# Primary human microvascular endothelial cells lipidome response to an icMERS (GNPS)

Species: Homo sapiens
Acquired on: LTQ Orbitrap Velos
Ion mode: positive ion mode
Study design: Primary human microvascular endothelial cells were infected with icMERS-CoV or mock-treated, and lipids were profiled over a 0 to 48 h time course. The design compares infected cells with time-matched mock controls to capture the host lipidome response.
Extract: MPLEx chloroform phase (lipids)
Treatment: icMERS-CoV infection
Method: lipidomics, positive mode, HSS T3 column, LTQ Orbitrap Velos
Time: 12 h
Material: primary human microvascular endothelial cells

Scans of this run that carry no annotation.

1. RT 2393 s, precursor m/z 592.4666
592.4678:628 184.0727:218 124.9993:40 104.1064:999

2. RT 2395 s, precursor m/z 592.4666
583.6266:62 575.4688:305 574.4957:999 557.2386:79 547.5211:131 536.4009:425 535.2902:69 534.5998:109 533.5775:188 532.5751:334 531.3211:314 529.4521:52 515.4267:178 492.4669:50 480.4178:68 388.2042:55 327.1891:73 184.0266:199

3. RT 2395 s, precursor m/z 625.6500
339.2876:159 314.3315:489 313.3281:999 312.3248:536 203.1801:34 105.0693:661 95.0851:33 91.0537:48

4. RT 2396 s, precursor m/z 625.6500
607.4180:41 339.2774:74 314.2938:490 313.3305:999 312.3510:487

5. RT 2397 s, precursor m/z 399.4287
391.3074:43 382.4217:198 381.2708:513 369.4060:112 353.3019:148 343.3011:56 339.3584:353 314.3562:47 300.2808:52 299.1404:999 281.2365:41 273.2623:191 255.2556:373 231.1564:525 199.0936:179 191.2055:46 129.0621:76 111.1043:45

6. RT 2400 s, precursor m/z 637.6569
629.1987:34 619.5928:31 582.4007:84 581.2777:284 327.0090:37 326.3726:999 312.3319:183

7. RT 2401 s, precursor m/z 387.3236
370.2865:56 369.2987:83 331.2105:80 243.1909:49 219.1232:108 217.2314:40 201.1306:999 173.0993:69

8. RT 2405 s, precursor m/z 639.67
622.5784:391 621.5663:559 604.7760:117 596.7933:88 584.5529:271 583.4966:999 581.6115:156 579.7292:279 576.6090:91 565.4503:255 554.5406:84 551.4724:133 527.4304:76 507.5984:74 399.2355:142 353.4012:199 327.4067:673 256.2510:97

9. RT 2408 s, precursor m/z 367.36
350.3402:64 349.3761:999 311.2619:331 307.2368:40 297.2645:86 283.2745:127 269.3392:101 265.2498:30 255.1864:124 241.2909:74 227.2122:81 223.2686:37 213.2457:79 199.2522:37 125.1334:34 123.1031:58

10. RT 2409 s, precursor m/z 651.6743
605.3378:32 595.3154:493 549.2722:37 539.2525:999 483.1902:123

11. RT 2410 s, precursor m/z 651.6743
605.4140:55 596.3864:249 595.4144:999 539.3245:115

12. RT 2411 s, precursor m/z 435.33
417.4237:999 393.4328:92 322.9582:95 309.2775:102 295.1469:93 294.2155:90 291.2492:176 290.2191:161 289.0987:93 277.1753:153 276.1629:147 275.1919:105 142.0975:193 141.0619:222 127.1167:179 123.1440:93 109.0727:100 85.1133:153

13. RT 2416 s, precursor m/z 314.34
296.3307:999

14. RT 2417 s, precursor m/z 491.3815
482.9282:44 474.4648:58 473.5045:999 455.5122:103 445.4423:84 435.3783:103 433.4702:112 431.4915:143 379.3231:62 249.3005:32

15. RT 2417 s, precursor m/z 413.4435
395.4047:80 395.3357:88 353.3619:41 352.4061:34 302.1428:175 301.1394:999 288.1074:40 245.1518:55 198.1787:42 189.0150:210 171.0044:114 111.1178:47 104.9262:30 95.0849:46

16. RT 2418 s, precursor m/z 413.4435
396.4272:499 395.4746:999 385.4393:109 383.7468:55 366.3366:106 357.2088:321 339.2553:94 329.3414:115 325.2679:86 313.0582:98 311.3677:69 301.1843:699 287.2143:114 283.3319:68 245.2405:145 233.1750:64 187.1539:53 123.1209:53

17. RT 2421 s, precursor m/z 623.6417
615.0466:32 606.5587:108 605.5066:152 568.4786:63 567.3989:208 565.5737:36 547.6993:45 511.3919:42 503.5358:31 312.3461:999 286.2453:148

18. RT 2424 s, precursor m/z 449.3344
432.3666:49 431.4309:999 430.7922:61 413.4040:101 393.1953:138 391.4451:134 389.2481:56 361.3791:33 309.3221:35 291.2146:54 290.2486:37 270.2938:74 193.1735:37 183.1848:105 165.1001:200 151.0803:46 149.1378:36 109.1348:35

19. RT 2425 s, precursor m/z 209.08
191.1049:999 167.1591:426 149.0315:674

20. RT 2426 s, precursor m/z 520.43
374.6543:276 373.2660:315 361.7156:309 313.9055:284 296.1895:256 264.2668:570 251.0528:331 227.2000:999 208.8876:311 202.9391:293 181.8042:295 137.1605:310 133.0845:314 129.0131:316 116.8538:312 100.1393:289

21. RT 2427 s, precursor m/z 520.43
503.3825:601 502.4738:999 484.7624:70 475.4956:52 465.2879:101 464.5533:59 462.4817:52 460.5321:46 457.4145:59 439.4326:37 432.4225:39 414.5050:36 390.3968:40 324.2598:33 296.3472:35 276.2405:36 264.3335:132 207.2278:48

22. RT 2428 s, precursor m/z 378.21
350.3775:999 348.3194:753 341.9090:509 320.3251:656 140.9486:616 132.9549:544 99.0428:691

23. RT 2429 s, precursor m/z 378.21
361.2350:296 360.3560:999 346.2944:83 322.3306:105 318.2976:146 294.2484:96 248.2025:163 192.2339:87 191.1549:144 157.1822:154 149.0983:83 139.1607:147 123.0347:174 115.0718:109 109.0854:96 107.1135:80 101.1359:88 97.1309:113

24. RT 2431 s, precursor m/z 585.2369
568.1271:999 566.4088:34 340.0305:139 211.1980:228

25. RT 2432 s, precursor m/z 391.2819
373.3164:178 335.2459:52 279.1452:999 261.1639:156 166.9917:231 149.0341:986 113.1058:315

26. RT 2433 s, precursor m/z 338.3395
321.3438:999 303.3500:489 282.3250:44 268.2541:58 254.3014:61 240.2895:54 226.2303:53 212.1593:48 198.1983:42

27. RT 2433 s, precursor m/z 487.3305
431.2688:160 375.2065:999 319.1444:264

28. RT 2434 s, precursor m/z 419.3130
181.0845:52 149.0595:106 149.0227:999 123.1161:67 109.1007:72

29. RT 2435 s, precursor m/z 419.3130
401.3195:163 363.2684:53 293.1548:181 289.1333:116 275.0695:999 261.1537:156 148.9864:285 141.1806:90 127.0864:488 113.1307:76 85.1203:160 71.0264:48

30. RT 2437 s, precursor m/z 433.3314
415.4236:39 307.2005:273 293.1420:241 289.1376:999 287.8119:44 275.0885:857 148.9914:87 141.1459:872 127.1207:822 99.1279:177

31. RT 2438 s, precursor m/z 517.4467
517.4396:772 502.4005:136 445.4332:49 405.3297:999 363.2661:152

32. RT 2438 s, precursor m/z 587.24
570.1188:999 568.5383:53 342.1046:80 340.0103:37 250.2864:87 213.2165:36 211.1782:138

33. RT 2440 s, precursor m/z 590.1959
581.6117:90 573.4605:999 572.5076:548 571.5020:486 555.2831:88 554.4846:123 545.3887:140 539.2938:83 534.3171:65 532.6637:132 531.5759:220 530.4352:293 529.4053:120 515.5416:92 514.4259:76 447.4166:66 309.2643:63 165.0867:60

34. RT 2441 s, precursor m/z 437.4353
419.3717:999 401.3888:647 393.4558:235 392.3226:202 381.2160:420 207.2532:205 193.2048:543 191.1711:265 179.1167:269 165.1393:401 151.1266:911 139.1620:230 137.1017:384 125.0991:395 123.0871:529 111.1017:341 109.1065:715 95.0865:306

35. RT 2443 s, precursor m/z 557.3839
501.3101:600 483.2999:32 445.2483:999 389.1840:101 123.1165:38

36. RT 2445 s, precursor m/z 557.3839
548.9761:41 540.4644:353 539.5121:232 502.2848:30 501.3139:999 499.4079:31 475.5532:39 445.3542:102 292.3031:119

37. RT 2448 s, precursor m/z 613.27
596.4611:724 595.5884:999 594.6968:268 577.6571:182 557.4553:675 555.5235:86 553.5645:103 550.7661:260 517.4659:156 469.4955:97 459.4732:109 358.1843:148 357.0517:221 339.3398:107 327.2838:138 325.0544:82 255.2292:85 181.1563:99

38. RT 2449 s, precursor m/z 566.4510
566.4513:467 184.0726:227 124.9992:42 104.1063:999

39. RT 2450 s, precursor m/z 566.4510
549.4268:542 548.5405:999 531.6285:87 530.6938:204 521.5654:196 520.4842:58 511.4085:169 510.4890:86 508.4988:154 507.4458:120 506.3508:112 505.4037:140 502.5210:86 489.4799:77 377.6613:67 227.1433:58 184.1399:160 123.1598:56

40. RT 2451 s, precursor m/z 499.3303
499.3311:169 443.2689:999 387.2065:176

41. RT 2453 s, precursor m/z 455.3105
438.3373:598 437.3960:999 436.4639:208 413.4187:516 410.7173:167 400.1655:117 399.1545:834 395.2478:200 385.4591:104 329.2728:290 315.1843:355 287.2232:339 269.2959:108 267.2691:159 245.2266:240 239.2951:145 217.1448:175 183.1806:142

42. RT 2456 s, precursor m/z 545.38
528.4320:155 527.3925:999 510.6024:88 509.6089:66 503.4298:50 502.4616:93 501.4688:99 500.3500:664 499.4419:190 489.3281:986 487.5132:114 485.5413:76 471.3212:173 459.4696:126 433.4441:84 432.7515:78 403.4173:88 307.2459:98

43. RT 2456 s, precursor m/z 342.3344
324.3613:283 311.2929:999 300.3246:98 296.3299:650 282.3138:74 95.0850:33

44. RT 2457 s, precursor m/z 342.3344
325.3024:463 324.3866:272 311.3609:999 296.2972:81 286.3206:37

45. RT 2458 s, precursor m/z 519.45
504.4903:205 502.5655:41 501.4813:343 463.4178:34 447.4971:55 413.4259:78 408.3564:35 407.3672:999 406.3784:694 405.2948:109 365.4510:139 364.3492:103 252.2418:31

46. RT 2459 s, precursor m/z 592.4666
592.4676:627 184.0727:210 124.9993:37 104.1063:999

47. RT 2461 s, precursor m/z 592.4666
583.8845:85 575.4510:266 574.4750:999 557.1287:105 547.2226:122 536.2692:554 534.4711:104 533.4553:122 532.4617:156 531.3644:492 515.5396:76 505.4502:47 480.3997:53 462.3267:59 348.9282:65 337.2726:48 184.1350:123 157.1301:48

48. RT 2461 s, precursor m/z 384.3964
366.3712:999 354.3725:37 342.3696:72 328.3556:73 324.3611:136 323.3292:448 310.3091:337 299.1652:39 272.2942:30

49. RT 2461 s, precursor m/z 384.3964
367.3742:156 366.4312:999 342.3541:47 323.3475:121 310.3352:64

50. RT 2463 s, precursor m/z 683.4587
674.8300:61 666.3773:999 665.6777:515 664.5628:63 648.2462:40 638.5618:61 627.5750:48 625.5670:88 624.5840:898 623.7722:124 620.5067:53 571.4874:105 551.4435:39 519.5745:37 502.7547:38 429.0153:193 325.3037:51 309.2873:72

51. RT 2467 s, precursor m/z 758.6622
750.0168:161 747.8646:182 741.5154:550 740.6137:189 723.6287:119 713.5048:125 700.5991:145 699.4893:536 671.5989:155 647.5901:134 628.5189:133 617.6049:209 573.5922:299 503.1993:147 429.2139:114 314.2979:140 281.1290:161 184.1247:999

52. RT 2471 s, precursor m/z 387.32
370.4257:79 369.3087:125 331.2083:79 243.1749:148 219.2022:107 217.2343:53 202.1721:33 201.1050:999 173.0883:103

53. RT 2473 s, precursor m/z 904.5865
895.6893:230 887.6789:999 886.6016:219 876.4623:160 846.5411:139 845.6450:177 819.5874:328 818.6711:204 817.5429:786 813.6675:431 812.9954:331 719.7894:194 688.5101:261 670.5264:164 645.4952:172 287.0147:302 283.2282:149 259.1229:187

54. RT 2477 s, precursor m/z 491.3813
474.4789:54 473.4580:999 463.4807:38 455.4367:73 446.3600:64 445.5058:66 435.4070:120 434.3848:58 433.4657:156 403.3688:41 389.3785:30 379.3656:51 321.2266:42 193.1976:32 137.0397:36

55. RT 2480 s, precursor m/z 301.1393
301.1395:999 282.3129:48 268.8300:22 246.9528:19 240.2321:74 217.1213:26 216.8358:23 126.9808:19 116.9419:18 95.9056:18

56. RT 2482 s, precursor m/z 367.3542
350.3708:63 349.3179:999 335.4096:40 331.4073:147 321.3728:37 311.2706:193 283.2955:113 269.2775:104 255.2972:142 241.1771:92 227.1837:75 199.2406:55 185.1373:40 167.2121:36 137.1040:36 123.1410:46 97.1275:39 85.0483:37

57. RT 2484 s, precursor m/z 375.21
357.4308:67 320.1946:115 319.1421:999

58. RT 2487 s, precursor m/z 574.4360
557.4742:475 556.4790:999 555.6078:129 539.4940:77 538.7975:84 529.3374:91 519.1609:99 518.2970:237 517.3892:89 516.5398:86 501.4235:87 487.2491:455 476.3005:101 462.4260:126 461.4272:140 447.4651:72 444.3373:77 415.3764:118

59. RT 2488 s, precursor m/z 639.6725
631.5938:122 622.6088:384 621.5037:486 593.5023:104 584.2797:122 583.2775:999 581.5098:503 579.5439:172 576.6793:132 564.8510:87 527.3472:171 451.4533:81 361.1370:88 353.3869:253 339.3020:110 327.2291:86 326.3326:234 314.3151:478

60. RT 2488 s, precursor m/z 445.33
389.1857:37 377.3167:44 333.2744:150 314.3406:411 193.0854:104 149.0591:70 149.0227:257 132.1378:999 109.1006:31

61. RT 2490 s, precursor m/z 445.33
429.1802:257 428.4207:111 427.3548:767 389.2078:120 377.3325:148 333.3654:133 319.2692:76 314.3285:907 307.1779:999 305.2285:243 289.0574:412 287.2099:183 193.1176:95 149.0131:115 141.1650:395 139.0717:626 132.0813:775 85.0948:109

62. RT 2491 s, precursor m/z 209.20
191.0292:999 167.0538:480 152.8848:34 149.0024:740 139.1276:53 135.1042:37

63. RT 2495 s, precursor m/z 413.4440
396.3877:434 395.3245:999 357.3647:250 355.3589:120 353.3405:245 326.3704:106 312.8486:112 302.1508:139 301.1047:559 287.2408:154 283.2298:154 273.1399:82 267.1881:79 255.2013:167 245.1607:189 231.1855:83 203.1841:121 171.1516:110

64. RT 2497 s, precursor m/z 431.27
431.2713:180 375.2064:999 319.1443:140 314.3409:91 118.1221:71

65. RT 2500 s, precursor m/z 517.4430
502.4899:135 445.4516:46 405.3668:999 363.3629:139

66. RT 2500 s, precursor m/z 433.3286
415.4032:105 377.3266:41 307.1492:241 293.1259:275 289.1568:797 275.0977:999 149.0027:187 141.1155:721 127.1090:619 99.0878:183 85.1057:410

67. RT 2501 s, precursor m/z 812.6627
627.5287:38 605.5463:77 487.3312:38 431.2689:316 375.2062:999 341.3033:35 326.3403:662 319.1442:140 207.9971:418 184.0725:332 120.9655:134 110.0205:35 95.0848:50

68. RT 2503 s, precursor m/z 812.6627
725.6652:58 714.6677:31 627.5825:678 605.6026:57 487.3382:999 431.2525:94 326.3618:441 207.9703:75

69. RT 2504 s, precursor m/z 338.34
322.0406:32 321.3164:999 320.3598:107 303.2925:429 282.3535:71 268.2848:68 254.2822:97 226.2213:63 212.2117:58 198.2204:56 170.1411:30 135.1039:31 81.1157:31

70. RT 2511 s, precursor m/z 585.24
568.3543:999 567.5894:975 566.5172:325 550.4384:55 539.5393:59 538.3895:58 529.4057:415 527.3152:68 525.3962:88 473.4706:73 472.5213:78 455.3839:61 452.3987:52 445.5244:68 341.3912:94 340.1855:181 235.2672:53 211.1926:226

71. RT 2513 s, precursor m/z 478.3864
461.4339:57 460.4282:100 433.2954:999

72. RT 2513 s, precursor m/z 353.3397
335.3294:999 317.3193:204 285.2775:217 219.2107:86 191.1797:80 165.1636:72 163.1478:125 151.1474:107 149.1319:247 137.1322:151 135.1162:169 123.1163:296 121.1011:116 111.1164:275 111.0793:83 109.1008:482 97.1005:323 95.0848:461

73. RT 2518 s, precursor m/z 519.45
504.4377:201 501.5366:374 483.5264:40 463.3694:41 461.3849:31 447.4969:68 407.3681:999 406.3665:686 405.3422:110 365.4101:132 364.3317:105 363.3970:34 251.0961:31

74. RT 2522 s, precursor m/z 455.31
438.4150:257 437.2598:999 427.4121:73 423.4912:72 413.4411:385 400.0486:142 399.1658:379 395.3310:139 385.3441:96 367.2256:85 329.1306:220 325.2434:80 315.2322:142 287.2073:81 245.2198:148 239.2044:73 231.2906:80 217.1822:199
